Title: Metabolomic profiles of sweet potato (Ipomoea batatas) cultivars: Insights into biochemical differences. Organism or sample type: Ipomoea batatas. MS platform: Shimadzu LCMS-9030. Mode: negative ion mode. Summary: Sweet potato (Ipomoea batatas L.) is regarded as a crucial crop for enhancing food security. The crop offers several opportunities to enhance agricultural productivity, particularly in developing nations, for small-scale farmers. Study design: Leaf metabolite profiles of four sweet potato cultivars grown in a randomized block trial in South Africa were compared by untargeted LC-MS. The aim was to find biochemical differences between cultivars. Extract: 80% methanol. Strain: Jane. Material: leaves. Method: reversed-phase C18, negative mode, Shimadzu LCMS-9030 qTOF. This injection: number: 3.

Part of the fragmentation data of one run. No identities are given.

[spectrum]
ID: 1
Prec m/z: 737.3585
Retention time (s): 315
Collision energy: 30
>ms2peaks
293.214 : 100%
397.135 : 30%
415.143 : 35%

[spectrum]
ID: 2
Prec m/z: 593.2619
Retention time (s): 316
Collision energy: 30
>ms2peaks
118.241 : 8%
121.029 : 24%
209.043 : 57%
593.266 : 100%

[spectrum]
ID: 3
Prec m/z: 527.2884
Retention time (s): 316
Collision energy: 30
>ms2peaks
291.198 : 100%

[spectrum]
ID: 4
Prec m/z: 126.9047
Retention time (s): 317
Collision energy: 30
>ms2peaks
126.905 : 100%

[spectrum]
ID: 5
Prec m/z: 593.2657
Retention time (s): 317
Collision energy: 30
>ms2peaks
121.029 : 12%
209.048 : 11%
225.009 : 14%
593.265 : 100%

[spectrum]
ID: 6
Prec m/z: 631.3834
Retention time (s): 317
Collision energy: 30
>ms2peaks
631.383 : 100%

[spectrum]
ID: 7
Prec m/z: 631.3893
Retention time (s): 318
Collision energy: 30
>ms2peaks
631.387 : 100%

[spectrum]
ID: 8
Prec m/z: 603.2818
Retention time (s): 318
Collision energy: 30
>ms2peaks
161.025 : 100%
603.280 : 94%

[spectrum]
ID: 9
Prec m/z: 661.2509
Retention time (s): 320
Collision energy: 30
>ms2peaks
171.006 : 37%
593.262 : 100%

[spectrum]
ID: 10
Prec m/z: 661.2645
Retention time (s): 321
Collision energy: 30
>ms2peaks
593.267 : 100%

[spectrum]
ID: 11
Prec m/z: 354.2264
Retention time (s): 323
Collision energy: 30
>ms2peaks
242.214 : 73%
286.239 : 100%

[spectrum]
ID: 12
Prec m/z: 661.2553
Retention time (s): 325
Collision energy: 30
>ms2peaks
468.148 : 13%
593.265 : 100%

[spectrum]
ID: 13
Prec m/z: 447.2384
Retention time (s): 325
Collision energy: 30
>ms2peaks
161.024 : 100%

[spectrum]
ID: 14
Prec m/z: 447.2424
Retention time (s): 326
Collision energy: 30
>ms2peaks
161.025 : 100%

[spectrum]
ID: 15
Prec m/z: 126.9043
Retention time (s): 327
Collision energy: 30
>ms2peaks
126.905 : 100%

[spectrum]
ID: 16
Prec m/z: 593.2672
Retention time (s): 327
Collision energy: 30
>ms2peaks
164.985 : 5%
225.007 : 10%
593.264 : 100%

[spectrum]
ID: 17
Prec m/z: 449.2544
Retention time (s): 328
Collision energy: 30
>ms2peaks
161.024 : 100%

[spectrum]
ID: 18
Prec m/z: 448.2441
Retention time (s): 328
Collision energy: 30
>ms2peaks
161.024 : 100%

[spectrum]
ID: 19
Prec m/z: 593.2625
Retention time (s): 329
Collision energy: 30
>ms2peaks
225.004 : 8%
593.265 : 100%

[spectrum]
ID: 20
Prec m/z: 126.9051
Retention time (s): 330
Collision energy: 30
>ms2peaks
126.905 : 100%

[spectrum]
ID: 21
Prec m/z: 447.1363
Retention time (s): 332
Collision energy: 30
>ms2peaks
133.028 : 13%
161.024 : 100%
279.229 : 12%
285.204 : 17%
447.134 : 58%

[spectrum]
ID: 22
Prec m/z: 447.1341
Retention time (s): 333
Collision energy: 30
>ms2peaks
148.998 : 5%
161.024 : 14%
447.134 : 100%

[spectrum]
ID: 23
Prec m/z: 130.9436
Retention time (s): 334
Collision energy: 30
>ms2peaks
100.933 : 100%

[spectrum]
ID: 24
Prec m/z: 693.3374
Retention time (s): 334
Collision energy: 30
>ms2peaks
249.187 : 30%
397.134 : 100%

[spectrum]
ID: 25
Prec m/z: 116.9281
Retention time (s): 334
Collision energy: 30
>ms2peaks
100.927 : 100%

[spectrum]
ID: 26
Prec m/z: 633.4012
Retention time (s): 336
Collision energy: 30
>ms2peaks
154.552 : 5%
633.399 : 100%

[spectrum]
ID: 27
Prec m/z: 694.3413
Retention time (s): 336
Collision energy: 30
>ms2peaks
398.135 : 58%
415.144 : 100%

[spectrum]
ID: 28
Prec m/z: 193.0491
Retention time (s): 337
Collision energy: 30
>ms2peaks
133.029 : 100%
161.022 : 33%

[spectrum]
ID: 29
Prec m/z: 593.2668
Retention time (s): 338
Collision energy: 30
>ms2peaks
225.009 : 18%
593.264 : 100%

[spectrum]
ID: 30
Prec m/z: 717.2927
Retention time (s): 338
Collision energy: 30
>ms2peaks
179.033 : 100%
381.204 : 92%

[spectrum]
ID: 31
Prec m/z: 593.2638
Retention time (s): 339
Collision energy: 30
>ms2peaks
225.009 : 7%
293.214 : 8%
593.265 : 100%

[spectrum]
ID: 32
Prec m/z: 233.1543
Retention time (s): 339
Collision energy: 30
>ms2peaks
148.734 : 19%
233.154 : 100%

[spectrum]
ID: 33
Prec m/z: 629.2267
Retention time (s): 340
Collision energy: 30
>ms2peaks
161.023 : 66%
566.207 : 14%
585.276 : 100%
629.227 : 45%

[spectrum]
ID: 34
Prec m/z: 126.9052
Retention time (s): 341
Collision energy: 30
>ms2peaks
126.906 : 100%

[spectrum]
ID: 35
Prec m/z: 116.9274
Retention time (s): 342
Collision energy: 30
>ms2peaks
100.927 : 100%

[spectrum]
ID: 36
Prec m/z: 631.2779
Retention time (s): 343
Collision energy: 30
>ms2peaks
161.024 : 49%
179.039 : 16%
587.291 : 100%

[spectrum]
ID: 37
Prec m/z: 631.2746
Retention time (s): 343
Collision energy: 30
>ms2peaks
135.047 : 21%
161.024 : 29%
587.289 : 100%

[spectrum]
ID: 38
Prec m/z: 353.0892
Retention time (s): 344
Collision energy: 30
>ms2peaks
191.056 : 100%

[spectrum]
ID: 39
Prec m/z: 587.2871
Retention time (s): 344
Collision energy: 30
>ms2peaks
161.025 : 73%
587.285 : 100%

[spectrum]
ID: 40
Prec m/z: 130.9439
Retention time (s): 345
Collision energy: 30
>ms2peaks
100.932 : 100%

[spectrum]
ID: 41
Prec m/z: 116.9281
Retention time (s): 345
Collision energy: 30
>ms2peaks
100.926 : 100%

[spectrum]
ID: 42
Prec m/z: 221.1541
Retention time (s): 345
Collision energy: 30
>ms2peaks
205.125 : 100%
221.154 : 90%

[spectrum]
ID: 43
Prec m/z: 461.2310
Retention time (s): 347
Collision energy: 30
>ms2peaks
293.212 : 100%

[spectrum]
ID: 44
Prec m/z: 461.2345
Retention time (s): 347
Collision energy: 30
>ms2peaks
275.200 : 100%
293.212 : 69%

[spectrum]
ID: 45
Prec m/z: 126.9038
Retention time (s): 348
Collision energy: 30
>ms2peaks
126.907 : 100%

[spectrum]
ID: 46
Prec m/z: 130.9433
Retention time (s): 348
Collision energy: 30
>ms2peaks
100.932 : 100%

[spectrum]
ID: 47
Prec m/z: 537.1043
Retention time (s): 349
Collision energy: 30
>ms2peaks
375.070 : 100%

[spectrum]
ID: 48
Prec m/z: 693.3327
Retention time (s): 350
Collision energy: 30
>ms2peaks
249.185 : 47%
267.907 : 19%
397.136 : 100%

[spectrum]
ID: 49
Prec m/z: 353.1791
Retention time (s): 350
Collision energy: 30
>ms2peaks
183.014 : 45%
191.056 : 75%
353.181 : 100%

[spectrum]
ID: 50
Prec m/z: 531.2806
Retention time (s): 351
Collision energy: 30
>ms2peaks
249.185 : 100%
253.094 : 37%

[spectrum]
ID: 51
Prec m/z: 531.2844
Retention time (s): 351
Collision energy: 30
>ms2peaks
249.186 : 100%
307.334 : 17%
